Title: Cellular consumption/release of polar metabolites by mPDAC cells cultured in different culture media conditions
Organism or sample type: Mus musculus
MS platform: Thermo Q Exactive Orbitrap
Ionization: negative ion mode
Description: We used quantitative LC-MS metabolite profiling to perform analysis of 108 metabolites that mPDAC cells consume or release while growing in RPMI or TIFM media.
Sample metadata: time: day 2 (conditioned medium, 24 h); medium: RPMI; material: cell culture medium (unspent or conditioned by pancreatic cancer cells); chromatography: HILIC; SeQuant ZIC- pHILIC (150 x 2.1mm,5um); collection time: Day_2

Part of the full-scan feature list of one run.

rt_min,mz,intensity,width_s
5.80,414.879,3.9e4,32
5.80,400.017,3.8e4,12
5.80,638.003,3.1e4,22
5.80,166.995,2.9e4,12
5.80,330.864,2.3e4,32
5.80,518.043,1.9e4,19
5.80,137.968,1.9e4,48
5.82,343.075,2.3e5,29
5.82,158.047,1.3e5,16
5.82,131.038,1.1e5,16
5.82,94.984,4.9e4,29
5.82,106.051,3.5e4,20
5.82,332.862,3.0e4,30
5.82,227.131,2.1e4,37
5.82,286.914,2.0e4,29
5.82,138.043,1.9e4,7
5.84,332.014,2.0e5,16
5.84,252.886,1.1e5,111
5.84,485.137,3.8e4,20
5.84,544.086,2.4e4,22
5.84,159.561,2.1e4,6
5.86,135.946,6.8e4,139
5.86,517.041,5.3e4,20
5.86,467.111,3.4e4,22
5.86,409.992,2.9e4,19
5.86,94.990,2.1e4,29
5.88,76.971,1.6e5,16
5.88,232.927,1.6e5,52
5.88,336.901,1.1e5,145
5.88,174.956,8.3e4,58
5.88,171.034,3.8e4,13
5.88,196.912,3.5e4,37
5.88,226.085,3.1e4,17
5.88,135.032,2.1e4,14
5.88,334.979,1.9e4,10
5.90,350.863,1.2e5,107
5.90,127.949,2.2e4,35
5.92,273.885,1.4e5,148
5.92,77.015,5.8e4,62
5.92,167.059,2.6e4,29
